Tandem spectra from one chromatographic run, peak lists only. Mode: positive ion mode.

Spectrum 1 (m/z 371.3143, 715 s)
{"peak_mz": [259.221, 129.045, 311.115, 147.063, 241.168, 111.077, 339.219, 355.135, 268.328], "RelativeIntensity": [100.0, 45.8, 39.4, 33.7, 33.5, 13.7, 13.6, 6.1, 4.6]}

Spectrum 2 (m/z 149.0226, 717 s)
{"peak_mz": [121.049, 117.007, 119.005, 131.132, 135.078, 105.100], "RelativeIntensity": [100.0, 95.4, 36.4, 13.5, 5.3, 5.1]}

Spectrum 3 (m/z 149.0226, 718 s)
{"peak_mz": [117.044, 121.090, 119.118, 131.118], "RelativeIntensity": [100.0, 84.8, 28.0, 6.5]}

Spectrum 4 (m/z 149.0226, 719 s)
{"peak_mz": [121.124, 116.971, 118.919, 107.110, 93.074, 81.113, 105.111, 144.815], "RelativeIntensity": [100.0, 81.5, 38.7, 18.3, 11.1, 5.8, 4.2, 4.0]}

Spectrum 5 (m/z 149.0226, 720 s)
{"peak_mz": [117.052, 121.160, 118.981, 131.125, 93.089, 85.062, 132.141], "RelativeIntensity": [100.0, 96.1, 25.9, 18.0, 9.6, 4.8, 4.4]}

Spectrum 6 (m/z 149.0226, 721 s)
{"peak_mz": [116.971, 121.031, 119.008, 93.092, 105.038, 131.046, 81.069, 107.124], "RelativeIntensity": [100.0, 85.2, 37.7, 14.7, 10.1, 8.7, 8.1, 7.0]}

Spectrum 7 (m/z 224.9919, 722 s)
{"peak_mz": [196.992, 180.961, 194.996, 168.166, 166.990], "RelativeIntensity": [100.0, 47.2, 17.1, 11.8, 10.7]}

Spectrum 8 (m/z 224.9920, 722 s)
{"peak_mz": [196.960, 180.988, 194.941, 168.162, 166.944, 193.104], "RelativeIntensity": [100.0, 42.5, 20.4, 13.4, 12.8, 5.2]}

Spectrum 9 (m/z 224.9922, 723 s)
{"peak_mz": [196.979, 181.031, 194.919, 166.990], "RelativeIntensity": [100.0, 49.1, 25.7, 10.2]}

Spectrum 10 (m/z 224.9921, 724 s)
{"peak_mz": [196.964, 180.964, 194.962, 168.101, 166.992], "RelativeIntensity": [100.0, 43.4, 18.7, 13.2, 11.7]}

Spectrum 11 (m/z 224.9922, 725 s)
{"peak_mz": [196.972, 181.024, 194.993, 168.161, 166.999, 209.114, 193.050], "RelativeIntensity": [100.0, 42.6, 17.7, 13.4, 11.5, 4.4, 4.1]}

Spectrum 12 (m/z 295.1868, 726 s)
{"peak_mz": [232.880, 183.045, 277.267, 263.272, 265.098, 267.204, 264.202, 251.070, 237.196, 253.243, 223.074, 238.243, 211.223, 249.171, 245.280, 218.901, 280.265, 250.175], "RelativeIntensity": [100.0, 86.8, 43.4, 34.6, 15.0, 10.4, 9.9, 8.5, 7.7, 7.3, 7.1, 5.3, 5.1, 4.7, 4.6, 4.2, 4.0, 4.0]}

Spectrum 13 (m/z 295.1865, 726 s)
{"peak_mz": [183.076, 232.882, 277.255, 263.216, 264.295, 265.119, 251.146, 238.272, 223.037, 233.952, 245.276, 259.094, 262.283, 280.307], "RelativeIntensity": [100.0, 67.8, 36.8, 16.1, 12.6, 9.9, 9.8, 6.8, 6.2, 5.8, 5.8, 5.0, 4.8, 4.1]}

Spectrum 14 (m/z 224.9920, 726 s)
{"peak_mz": [197.023, 181.023, 194.989, 168.153, 167.022, 209.112], "RelativeIntensity": [100.0, 42.1, 20.5, 15.1, 10.8, 4.1]}

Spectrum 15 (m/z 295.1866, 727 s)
{"peak_mz": [183.071, 232.900, 277.274, 263.175, 264.278, 251.126, 265.147, 233.869], "RelativeIntensity": [100.0, 60.5, 18.8, 15.9, 12.0, 6.3, 6.3, 4.2]}

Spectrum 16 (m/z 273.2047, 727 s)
{"peak_mz": [161.094, 143.076, 241.200, 129.096], "RelativeIntensity": [100.0, 76.1, 18.9, 7.7]}

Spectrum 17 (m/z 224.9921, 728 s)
{"peak_mz": [197.023, 181.046, 194.990, 168.176, 166.987, 193.005], "RelativeIntensity": [100.0, 41.7, 20.1, 14.6, 13.7, 4.0]}

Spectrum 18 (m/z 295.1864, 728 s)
{"peak_mz": [183.066, 232.952, 277.338, 263.252, 265.303, 223.140, 264.308], "RelativeIntensity": [100.0, 36.7, 20.1, 15.2, 9.3, 4.8, 4.3]}

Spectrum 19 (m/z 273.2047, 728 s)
{"peak_mz": [161.039, 143.063, 241.126, 129.056, 111.065], "RelativeIntensity": [100.0, 73.5, 16.3, 7.3, 4.0]}

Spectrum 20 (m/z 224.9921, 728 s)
{"peak_mz": [196.977, 181.031, 194.975, 168.161, 167.010, 207.116], "RelativeIntensity": [100.0, 39.4, 19.3, 17.7, 11.8, 4.2]}

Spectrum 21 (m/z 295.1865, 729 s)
{"peak_mz": [183.081, 232.916, 251.182, 265.303], "RelativeIntensity": [100.0, 29.1, 7.8, 6.4]}

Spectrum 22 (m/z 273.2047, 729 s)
{"peak_mz": [161.081, 143.093, 241.121, 129.082], "RelativeIntensity": [100.0, 71.3, 13.1, 6.3]}

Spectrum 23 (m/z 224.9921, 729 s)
{"peak_mz": [196.946, 181.014, 194.982, 168.200, 166.999], "RelativeIntensity": [100.0, 45.3, 20.9, 14.3, 11.3]}

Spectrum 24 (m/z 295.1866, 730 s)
{"peak_mz": [183.125, 232.999, 263.089], "RelativeIntensity": [100.0, 38.2, 14.5]}

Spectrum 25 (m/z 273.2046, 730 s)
{"peak_mz": [161.112, 143.089, 241.206, 129.056, 111.115], "RelativeIntensity": [100.0, 70.5, 12.5, 5.9, 4.3]}

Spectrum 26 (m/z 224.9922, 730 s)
{"peak_mz": [196.962, 180.991, 194.982, 168.161, 167.017, 193.114], "RelativeIntensity": [100.0, 43.2, 21.6, 16.8, 11.9, 4.5]}

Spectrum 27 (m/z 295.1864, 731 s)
{"peak_mz": [183.068, 232.932, 277.251, 265.134, 251.236], "RelativeIntensity": [100.0, 32.6, 14.6, 8.3, 5.8]}

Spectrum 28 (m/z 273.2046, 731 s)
{"peak_mz": [161.087, 143.053, 241.180, 129.056], "RelativeIntensity": [100.0, 74.4, 15.9, 6.2]}

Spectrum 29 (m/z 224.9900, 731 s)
{"peak_mz": [197.010, 181.054, 195.016, 168.167, 167.038], "RelativeIntensity": [100.0, 44.9, 21.1, 17.3, 10.0]}

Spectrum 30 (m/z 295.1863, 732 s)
{"peak_mz": [183.080, 232.947, 277.328, 263.285, 265.150, 199.168, 267.274], "RelativeIntensity": [100.0, 39.9, 10.7, 8.7, 6.0, 5.5, 4.4]}

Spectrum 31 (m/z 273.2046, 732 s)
{"peak_mz": [161.080, 143.064, 241.157, 129.142], "RelativeIntensity": [100.0, 73.4, 17.6, 7.6]}

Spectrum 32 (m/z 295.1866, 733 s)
{"peak_mz": [183.028, 232.847, 263.207, 265.134, 251.192, 238.168, 237.158, 279.211, 280.257, 264.228], "RelativeIntensity": [100.0, 69.9, 19.8, 12.8, 8.6, 6.7, 6.6, 5.6, 5.4, 4.8]}

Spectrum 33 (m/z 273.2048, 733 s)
{"peak_mz": [161.029, 143.026, 241.259, 129.040], "RelativeIntensity": [100.0, 73.4, 17.6, 6.8]}

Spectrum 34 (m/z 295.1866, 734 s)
{"peak_mz": [232.924, 183.088, 277.287, 265.125, 251.143, 233.975, 264.299, 280.229, 267.299, 253.207, 254.320, 266.214, 250.215, 239.219], "RelativeIntensity": [100.0, 50.3, 29.6, 14.4, 10.1, 8.2, 7.6, 7.5, 6.4, 6.3, 6.2, 5.7, 5.1, 4.8]}

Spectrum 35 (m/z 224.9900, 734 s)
{"peak_mz": [196.981, 180.967, 194.955, 168.121, 166.930], "RelativeIntensity": [100.0, 40.8, 19.1, 17.2, 11.0]}

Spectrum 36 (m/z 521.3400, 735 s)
{"peak_mz": [502.659, 503.588], "RelativeIntensity": [100.0, 52.8]}

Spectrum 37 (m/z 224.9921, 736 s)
{"peak_mz": [196.955, 180.927, 194.957, 168.142, 167.007, 193.027], "RelativeIntensity": [100.0, 46.4, 21.9, 17.7, 10.3, 4.2]}

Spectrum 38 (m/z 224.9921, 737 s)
{"peak_mz": [196.966, 180.983, 195.023, 168.164, 167.055], "RelativeIntensity": [100.0, 42.0, 19.5, 12.5, 10.8]}

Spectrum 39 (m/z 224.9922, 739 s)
{"peak_mz": [196.943, 181.005, 194.967, 168.176, 167.024], "RelativeIntensity": [100.0, 43.3, 21.2, 15.9, 12.2]}

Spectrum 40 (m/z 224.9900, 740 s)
{"peak_mz": [196.962, 180.986, 194.951, 168.154, 167.011], "RelativeIntensity": [100.0, 45.6, 20.3, 16.5, 8.3]}

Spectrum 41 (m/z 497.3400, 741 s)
{"peak_mz": [479.446], "RelativeIntensity": [100.0]}

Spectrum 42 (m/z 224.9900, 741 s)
{"peak_mz": [196.989, 181.007, 194.955, 168.165, 166.978, 198.006], "RelativeIntensity": [100.0, 43.4, 20.1, 13.9, 10.5, 4.3]}

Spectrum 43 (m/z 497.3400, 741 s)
{"peak_mz": [478.688, 185.126], "RelativeIntensity": [100.0, 4.2]}

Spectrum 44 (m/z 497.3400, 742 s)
{"peak_mz": [478.688, 479.537], "RelativeIntensity": [100.0, 62.0]}

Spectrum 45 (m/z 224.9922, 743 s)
{"peak_mz": [196.992, 181.020, 194.948, 168.181, 167.102], "RelativeIntensity": [100.0, 41.5, 19.1, 16.0, 10.7]}

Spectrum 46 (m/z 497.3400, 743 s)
{"peak_mz": [479.326, 185.079], "RelativeIntensity": [100.0, 10.3]}

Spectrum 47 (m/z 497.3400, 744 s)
{"peak_mz": [478.357, 479.321, 184.054, 185.026], "RelativeIntensity": [100.0, 67.5, 50.9, 5.6]}

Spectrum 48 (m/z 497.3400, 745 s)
{"peak_mz": [184.093, 479.376, 185.078], "RelativeIntensity": [100.0, 98.0, 8.2]}

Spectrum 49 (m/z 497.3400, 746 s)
{"peak_mz": [478.580, 479.361, 184.116], "RelativeIntensity": [100.0, 28.0, 26.7]}

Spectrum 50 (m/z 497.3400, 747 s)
{"peak_mz": [184.132, 479.401, 185.093, 480.067], "RelativeIntensity": [100.0, 90.0, 8.5, 4.2]}

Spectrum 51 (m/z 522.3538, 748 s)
{"peak_mz": [504.922, 504.321], "RelativeIntensity": [100.0, 61.4]}

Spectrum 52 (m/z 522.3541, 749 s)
{"peak_mz": [504.425, 505.049], "RelativeIntensity": [100.0, 52.0]}

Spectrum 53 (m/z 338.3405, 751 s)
{"peak_mz": [149.196, 226.262, 311.137, 163.187, 135.120, 111.138, 177.190, 240.244, 212.208, 268.285, 254.314, 279.129, 191.176, 184.185, 170.183, 167.187, 205.192, 156.168], "RelativeIntensity": [100.0, 91.0, 90.8, 89.9, 89.5, 84.9, 78.2, 77.1, 69.7, 67.1, 64.6, 63.5, 61.8, 58.7, 56.4, 55.2, 54.5, 53.6]}

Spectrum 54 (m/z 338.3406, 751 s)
{"peak_mz": [149.155, 163.182, 135.170, 311.071, 177.173, 226.262, 198.175, 323.022, 191.162, 170.192, 254.289, 125.164, 279.075, 128.128, 121.135, 184.181, 212.244, 142.134], "RelativeIntensity": [100.0, 87.5, 74.7, 65.0, 63.5, 60.5, 60.2, 59.4, 54.6, 52.7, 52.2, 47.8, 47.3, 45.8, 44.8, 44.6, 44.1, 42.8]}

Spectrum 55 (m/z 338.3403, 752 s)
{"peak_mz": [149.120, 111.136, 240.275, 135.138, 163.126, 311.114, 268.329, 177.158, 212.175, 282.355, 109.112, 226.224, 198.193, 254.299, 279.211, 241.257, 128.128, 125.145], "RelativeIntensity": [100.0, 94.5, 88.0, 86.6, 86.6, 86.2, 82.4, 79.0, 77.6, 77.5, 75.5, 75.3, 73.5, 70.4, 70.1, 66.1, 65.3, 65.0]}

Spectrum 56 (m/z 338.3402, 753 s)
{"peak_mz": [311.062, 135.179, 149.134, 184.137, 111.130, 283.308, 240.265, 163.156, 212.243, 198.144, 170.191, 123.162, 226.283, 109.147, 177.193, 121.118, 279.154, 142.111], "RelativeIntensity": [100.0, 75.0, 67.6, 60.3, 58.4, 57.9, 54.7, 54.6, 49.7, 49.3, 48.4, 46.6, 45.6, 45.0, 44.5, 41.6, 41.4, 40.7]}

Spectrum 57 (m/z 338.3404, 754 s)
{"peak_mz": [311.049, 149.159, 279.085, 240.299, 226.238, 109.135, 163.207, 212.193, 283.284, 241.270, 177.158, 198.186, 323.042, 268.332, 269.324, 184.163, 135.167, 191.168], "RelativeIntensity": [100.0, 73.5, 66.6, 61.7, 58.0, 55.8, 54.5, 46.0, 45.1, 44.9, 44.5, 43.3, 41.9, 41.8, 41.3, 41.1, 40.6, 38.5]}

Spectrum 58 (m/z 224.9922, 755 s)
{"peak_mz": [196.946, 180.977, 195.007, 168.148, 166.987, 193.094], "RelativeIntensity": [100.0, 46.6, 20.0, 14.4, 11.8, 4.3]}

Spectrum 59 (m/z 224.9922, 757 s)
{"peak_mz": [196.951, 180.950, 194.948, 168.171, 167.012, 193.016], "RelativeIntensity": [100.0, 50.1, 21.4, 14.3, 11.9, 4.3]}

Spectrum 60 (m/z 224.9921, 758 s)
{"peak_mz": [196.987, 180.997, 194.903, 168.127, 166.980], "RelativeIntensity": [100.0, 45.8, 21.3, 14.6, 12.8]}

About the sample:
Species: Homo sapiens
Instrument: LTQ Orbitrap Velos (Thermo Scientific)
Sample: material: maternal plasma
Study: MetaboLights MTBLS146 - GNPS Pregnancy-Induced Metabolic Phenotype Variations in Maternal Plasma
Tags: Homo sapiens
